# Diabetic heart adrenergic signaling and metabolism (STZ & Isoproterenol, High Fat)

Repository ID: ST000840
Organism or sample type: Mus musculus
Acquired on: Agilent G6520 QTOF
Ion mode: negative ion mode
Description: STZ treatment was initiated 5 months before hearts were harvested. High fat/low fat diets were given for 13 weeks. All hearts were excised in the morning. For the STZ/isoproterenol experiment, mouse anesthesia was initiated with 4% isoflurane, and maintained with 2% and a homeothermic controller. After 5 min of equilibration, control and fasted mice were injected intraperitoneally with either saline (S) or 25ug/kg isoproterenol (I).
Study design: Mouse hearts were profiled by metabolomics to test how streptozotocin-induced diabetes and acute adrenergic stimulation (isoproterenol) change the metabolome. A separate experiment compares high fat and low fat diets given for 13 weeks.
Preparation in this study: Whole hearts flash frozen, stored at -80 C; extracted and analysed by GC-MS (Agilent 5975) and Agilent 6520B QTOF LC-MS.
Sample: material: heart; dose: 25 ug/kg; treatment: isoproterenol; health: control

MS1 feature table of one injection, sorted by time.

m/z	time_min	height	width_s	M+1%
451.073	11.22	1.9e3	35	26
256.225	11.22	1.3e3	28	-
247.033	11.22	8.7e2	15	-
152.987	11.22	8.1e2	9	-
134.887	11.24	2.2e3	94	-
864.545	11.24	1.4e3	103	-
182.915	11.24	8.1e2	22	-
635.185	11.25	1.2e3	25	-
468.088	11.25	9.6e2	39	-
204.906	11.25	8.8e2	10	-
967.516	11.27	1.7e3	92	-
304.843	11.27	9.9e2	15	-
469.083	11.29	3.7e3	32	23
286.883	11.30	7.9e2	8	-
136.884	11.32	9.4e2	71	-
307.097	11.34	1.2e3	23	-
968.517	11.34	1.1e3	104	-
895.564	11.35	3.1e3	149	36
764.488	11.35	2.5e3	238	-
307.103	11.40	1.0e3	7	-
699.450	11.40	1.0e3	34	-
822.441	11.40	8.9e2	32	44
231.052	11.42	2.5e3	24	-
443.115	11.42	1.1e3	64	-
198.949	11.42	9.9e2	31	-
178.050	11.44	1.6e3	17	-
228.919	11.44	1.1e3	15	-
218.087	11.45	3.6e3	9	-
146.038	11.45	1.8e3	12	-
180.920	11.45	1.3e3	18	-
195.076	11.47	2.1e3	25	-
197.798	11.47	1.3e3	49	-
888.528	11.49	2.1e3	91	-
846.460	11.50	8.6e2	30	-
174.097	11.52	1.6e3	19	-
253.035	11.52	1.0e3	18	-
789.500	11.54	3.7e3	247	-
233.046	11.54	1.7e3	6	-
861.515	11.57	1.3e3	173	83
129.048	11.57	1.0e3	13	-
247.032	11.59	1.4e3	18	-
229.999	11.60	1.4e3	9	-
203.060	11.60	1.2e3	10	-
1159.955	11.60	7.9e2	99	-
187.063	11.62	3.5e3	10	-
218.091	11.62	1.6e3	8	-
421.206	11.62	1.3e3	14	-
519.091	11.62	1.3e3	45	-
248.962	11.63	9.3e2	27	-
327.217	11.63	9.2e2	23	-
204.077	11.65	1.5e3	15	-
252.053	11.65	1.3e3	15	-
233.041	11.65	9.2e2	18	-
189.079	11.67	1.7e3	10	-
154.938	11.67	1.4e3	66	-
230.140	11.68	1.2e3	10	-
195.801	11.68	1.1e3	71	-
865.549	11.68	8.4e2	103	-
180.925	11.72	8.1e2	6	-
208.974	11.77	1.6e3	12	-
230.137	11.77	1.0e3	21	-
285.036	11.77	7.9e2	8	-
172.998	11.78	4.0e3	12	-
189.077	11.78	1.9e3	29	-
246.927	11.80	9.2e2	12	-
253.204	11.82	8.7e2	43	-
188.970	11.83	1.8e3	11	-
283.045	11.83	1.6e3	14	-
198.887	11.83	9.6e2	30	-
110.066	11.87	1.1e3	13	-
262.860	11.88	1.4e3	40	-
262.865	11.90	9.8e2	9	-
180.934	11.90	8.2e2	6	-
405.141	11.93	1.2e3	43	-
327.219	11.93	9.0e2	36	-
196.894	11.95	9.3e2	10	-
172.948	12.00	2.7e3	79	-
635.186	12.00	1.1e3	122	59
252.055	12.02	1.4e3	16	-
214.859	12.02	1.1e3	38	-
156.982	12.03	1.6e3	11	-
519.090	12.03	9.8e2	50	-
247.032	12.07	1.3e3	9	-
336.792	12.08	9.2e2	15	-
252.053	12.10	1.7e3	14	-
862.438	12.13	9.7e2	8	-
156.995	12.15	2.6e3	5	-
380.074	12.17	1.1e3	7	-
89.018	12.17	1.0e3	13	-
293.036	12.17	8.6e2	7	-
381.069	12.18	3.7e3	9	21
278.044	12.18	2.4e3	7	-
192.977	12.18	2.0e3	5	-
75.004	12.18	9.6e2	7	-
222.877	12.18	9.0e2	18	-
172.966	12.20	3.1e3	6	-
238.994	12.20	1.1e3	8	-
230.832	12.20	9.3e2	18	-
208.950	12.20	8.3e2	9	-
214.860	12.22	1.1e3	85	-
260.870	12.22	1.0e3	9	-
203.093	12.23	3.2e3	11	-
241.047	12.23	1.5e3	9	-
188.892	12.26	1.0e3	13	-
264.029	12.26	9.7e2	11	-
280.830	12.28	1.0e3	53	-
196.905	12.28	8.2e2	15	-
155.038	12.30	1.1e3	10	-
196.902	12.30	9.3e2	9	-
943.473	12.30	8.4e2	22	-
247.031	12.31	1.7e3	36	-
368.743	12.31	1.0e3	13	-
216.088	12.33	1.3e3	25	-
112.889	12.35	1.0e3	20	-
310.785	12.36	1.5e3	10	-
352.767	12.36	1.2e3	27	-
260.867	12.36	1.2e3	34	-
170.997	12.36	1.2e3	10	-
282.987	12.36	1.1e3	7	-
862.477	12.36	9.5e2	10	-
334.807	12.36	8.4e2	17	-
288.791	12.38	1.1e3	43	-
249.020	12.38	9.2e2	17	-
238.853	12.40	1.5e3	13	-
378.089	12.40	1.2e3	11	-
196.908	12.41	8.2e2	4	-
270.832	12.43	9.1e2	24	-
181.019	12.45	4.0e3	35	-
252.054	12.46	1.7e3	22	-
110.892	12.48	3.4e3	109	-
359.978	12.50	2.5e3	10	-
233.973	12.50	1.8e3	8	-
361.976	12.50	1.6e3	9	-
205.068	12.50	1.0e3	8	-
836.429	12.50	9.7e2	8	-
324.002	12.51	2.2e3	11	-
212.864	12.51	1.5e3	48	-
344.005	12.51	1.3e3	10	-
203.964	12.51	1.1e3	10	-
230.902	12.51	1.0e3	16	-
864.544	12.51	9.8e2	20	-
374.763	12.51	9.4e2	8	-
221.016	12.51	7.9e2	19	-
384.019	12.53	9.5e2	9	-
156.982	12.55	3.5e3	71	-
203.046	12.55	9.4e2	25	-
503.254	12.55	8.4e2	30	-
195.041	12.56	3.9e3	13	-
342.811	12.56	1.5e3	104	-
325.015	12.56	8.2e2	9	-
410.728	12.56	8.2e2	25	-
871.529	12.56	7.9e2	17	-
307.053	12.58	1.9e3	8	-
230.833	12.58	1.6e3	72	-
243.063	12.58	9.3e2	24	-
201.052	12.58	8.7e2	14	-
219.019	12.60	1.4e3	34	-
370.739	12.60	1.1e3	63	-
862.435	12.60	1.1e3	7	-
165.032	12.61	1.6e3	11	-
230.900	12.61	1.1e3	46	-
302.768	12.61	9.3e2	46	-
205.071	12.61	8.1e2	7	-
326.829	12.61	7.9e2	20	-
225.088	12.63	4.1e3	22	12
959.448	12.63	1.1e3	67	-
334.810	12.63	8.2e2	6	-
350.771	12.65	1.6e3	30	-
327.217	12.65	9.2e2	61	-
204.903	12.66	3.3e3	126	-
442.118	12.66	1.5e3	44	-
248.962	12.66	1.1e3	89	-
256.224	12.68	1.2e3	156	-
888.510	12.68	1.1e3	45	-
192.946	12.68	1.0e3	80	-
368.740	12.70	1.9e3	53	-
270.833	12.70	1.3e3	17	-
336.798	12.70	9.8e2	50	-
180.942	12.71	1.1e3	104	-
515.263	12.73	7.9e2	30	-
434.715	12.75	9.3e2	64	-
174.049	12.75	8.2e2	13	-
312.779	12.76	1.6e3	39	-
210.901	12.76	8.2e2	11	-
334.804	12.78	1.1e3	11	-
249.011	12.78	9.0e2	11	-
276.841	12.80	2.8e3	92	-
308.087	12.80	2.1e3	12	-
352.768	12.81	1.7e3	67	-
294.808	12.83	3.7e3	96	-
278.835	12.83	2.1e3	121	-
358.784	12.83	2.1e3	89	-
288.793	12.83	9.6e2	23	-
350.772	12.85	1.4e3	17	-
386.709	12.85	8.2e2	21	-
790.504	12.86	1.4e3	179	-
416.744	12.86	1.3e3	70	-
296.805	12.88	2.1e3	95	-
135.025	12.88	1.2e3	7	-
836.414	12.88	9.0e2	41	-
172.991	12.89	1.1e3	9	-
72.965	12.91	1.5e3	85	-
196.912	12.91	1.3e3	21	-
370.735	12.91	1.2e3	9	-
154.053	12.91	1.1e3	17	-
414.748	12.91	8.8e2	31	-
517.255	12.91	8.4e2	25	-
441.115	12.93	3.6e3	115	-
290.073	12.93	1.5e3	10	-
366.745	12.93	1.5e3	62	-
191.057	12.93	9.3e2	25	-
238.849	12.94	3.0e3	79	-
310.782	12.94	2.6e3	85	-
188.895	12.94	1.6e3	90	-
337.063	12.96	1.6e3	10	-
114.973	12.96	1.5e3	85	-
132.931	12.98	2.9e3	104	-
222.875	12.98	1.7e3	54	-
145.051	12.98	1.1e3	55	-
489.258	12.98	9.9e2	61	-
114.919	12.99	1.8e3	62	-
426.699	12.99	1.0e3	10	-
354.764	12.99	9.1e2	57	-
156.905	13.01	1.8e3	55	-
374.758	13.01	1.7e3	63	-
862.466	13.01	1.1e3	15	-
195.040	13.03	3.4e3	15	-
173.093	13.03	8.1e2	13	-
384.710	13.03	7.9e2	19	-
312.778	13.04	1.5e3	56	-
432.718	13.04	1.3e3	63	-
94.975	13.06	9.3e2	84	-
350.772	13.08	1.4e3	51	-
864.536	13.08	9.8e2	25	-
280.831	13.08	8.4e2	20	-
60.989	13.09	2.1e3	88	-
443.114	13.09	1.7e3	97	-
260.868	13.11	1.3e3	65	-
270.837	13.11	1.3e3	27	-
247.029	13.11	1.3e3	41	-
212.866	13.11	1.1e3	5	-
487.261	13.13	1.3e3	60	-
286.796	13.13	8.5e2	38	-
501.243	13.14	8.1e2	19	-
334.808	13.16	9.9e2	33	-
515.260	13.16	7.9e2	63	-
116.956	13.18	1.9e3	18	-
222.875	13.19	1.6e3	44	-
405.141	13.19	1.1e3	52	-
336.803	13.19	1.1e3	19	-
503.254	13.19	9.2e2	53	-
959.457	13.19	8.1e2	12	-
212.864	13.21	1.4e3	41	-
405.137	13.21	1.0e3	16	-
312.781	13.23	1.6e3	22	-
117.010	13.23	1.3e3	10	-
370.743	13.23	8.6e2	13	-
260.103	13.26	1.4e3	8	-
99.002	13.26	7.9e2	18	-
116.029	13.28	1.3e3	9	-
270.833	13.28	8.7e2	7	-
116.958	13.29	1.9e3	39	-
834.501	13.29	1.8e3	127	-
136.928	13.29	8.2e2	29	-
196.913	13.33	1.1e3	23	-
304.764	13.34	1.0e3	94	-
292.814	13.36	2.6e3	84	-
368.739	13.36	1.5e3	30	-
470.237	13.36	9.2e2	77	-
603.938	13.39	9.3e2	112	-
288.791	13.43	7.9e2	41	-
442.117	13.44	1.2e3	50	-
487.259	13.44	9.8e2	8	-
790.501	13.44	8.7e2	18	-
864.548	13.46	8.7e2	9	-
230.834	13.49	1.2e3	24	-
270.833	13.49	9.2e2	18	-
888.511	13.51	9.0e2	23	-
249.013	13.51	8.8e2	17	-
405.143	13.53	8.2e2	28	-
196.915	13.54	1.1e3	32	-
370.735	13.54	8.5e2	16	-
193.026	13.57	8.8e2	6	-
156.904	13.59	1.6e3	27	-
283.251	13.61	2.6e3	222	26
260.869	13.61	7.9e2	22	-
487.265	13.62	1.0e3	25	-
959.450	13.64	9.8e2	24	-
280.831	13.66	8.4e2	21	-
259.115	13.69	7.9e2	6	-
280.226	13.72	9.8e2	14	-
214.860	13.72	8.3e2	12	-
122.961	13.72	8.3e2	25	-
136.928	13.72	8.0e2	15	-
333.046	13.74	2.4e3	9	-
204.964	13.74	1.0e3	8	-
249.015	13.74	8.7e2	21	-
238.852	13.76	1.9e3	16	-
352.770	13.76	1.1e3	9	-
291.912	13.87	2.7e3	8	-
365.846	13.87	1.1e3	5	-
243.908	13.89	4.0e3	7	-
227.934	13.89	3.7e3	9	-
307.886	13.89	2.5e3	8	-
189.979	13.89	2.3e3	9	-
267.950	13.89	2.1e3	10	-
229.931	13.89	1.6e3	9	-
347.876	13.89	8.6e2	8	-
346.973	13.91	2.4e3	8	-
209.967	13.91	2.3e3	10	-
251.978	13.91	1.6e3	11	-
275.938	13.91	1.1e3	8	-
283.899	13.91	8.4e2	8	-
88.035	13.92	4.2e3	9	-
134.887	13.92	1.8e3	23	-
205.952	13.92	1.4e3	9	-
511.957	13.92	1.3e3	4	-
495.981	13.92	1.3e3	6	-
533.935	13.92	1.1e3	6	-
965.593	13.92	9.9e2	9	60
436.878	13.92	9.2e2	8	-
191.977	13.92	8.4e2	7	-
473.998	13.94	1.6e3	6	-
309.016	13.94	9.7e2	7	-
547.948	13.96	1.7e3	5	-
525.972	13.96	1.7e3	5	-
360.987	13.97	2.8e3	9	-
509.997	13.97	1.3e3	7	-
599.923	13.97	1.2e3	6	-
539.984	13.99	2.2e3	6	-
394.936	13.99	1.7e3	9	-
323.033	13.99	1.4e3	7	-
524.011	13.99	1.4e3	8	-
545.991	13.99	1.3e3	8	-
583.951	13.99	8.7e2	8	-
203.994	14.04	4.2e3	13	-
337.049	14.04	2.8e3	9	-
480.883	14.04	1.2e3	10	-
575.981	14.06	3.1e3	7	22
560.006	14.06	2.2e3	7	-
613.933	14.06	2.1e3	8	-
591.954	14.06	2.0e3	8	27
553.999	14.06	1.8e3	7	-
464.908	14.06	1.8e3	10	-
979.603	14.06	1.8e3	10	-
205.992	14.06	1.7e3	8	-
597.962	14.06	1.6e3	7	-
466.903	14.06	1.0e3	8	-
538.025	14.06	1.0e3	4	-
581.977	14.06	9.4e2	5	-
482.878	14.06	9.0e2	10	-
259.920	14.07	2.5e3	15	-
221.964	14.07	1.5e3	12	-
223.984	14.09	3.7e3	8	-
219.968	14.09	3.3e3	13	-
281.964	14.09	2.5e3	15	-
265.992	14.09	1.8e3	14	-
629.909	14.09	1.1e3	8	-
835.503	14.09	1.0e3	141	40
446.940	14.09	8.7e2	8	-
305.927	14.11	2.8e3	14	-
321.900	14.11	2.7e3	14	-
289.952	14.12	1.2e3	7	-
313.887	14.12	8.9e2	12	-
315.882	14.12	8.4e2	11	-
361.890	14.14	1.1e3	8	-
379.857	14.14	9.2e2	12	-
238.850	14.19	1.5e3	17	-
515.259	14.19	8.8e2	17	-
110.892	14.20	1.4e3	46	-
461.260	14.20	8.8e2	11	-
441.115	14.22	2.3e3	55	-
443.115	14.22	1.2e3	50	-
358.783	14.22	8.8e2	6	-
294.809	14.24	1.8e3	36	-
60.989	14.24	1.7e3	48	-
156.906	14.24	1.3e3	29	-
276.841	14.25	1.7e3	36	-
160.053	14.27	1.4e3	8	-
442.118	14.27	9.0e2	13	-
407.261	14.27	8.3e2	21	-
180.944	14.27	8.2e2	16	-
222.876	14.29	1.3e3	50	-
292.815	14.29	1.2e3	11	-
358.786	14.29	1.1e3	26	-
461.253	14.29	9.2e2	22	-
342.810	14.29	8.7e2	30	-
116.955	14.30	1.6e3	50	-
196.913	14.30	8.2e2	12	-
154.934	14.32	2.7e3	15	-
419.048	14.32	1.6e3	29	-
136.930	14.32	8.5e2	17	-
260.869	14.34	8.9e2	34	-
310.783	14.35	1.1e3	30	-
405.142	14.35	8.6e2	24	-
274.040	14.35	8.2e2	25	-
523.059	14.37	2.4e3	10	-
108.895	14.37	1.9e3	47	-
561.011	14.37	1.1e3	8	-
525.042	14.39	3.3e3	9	18
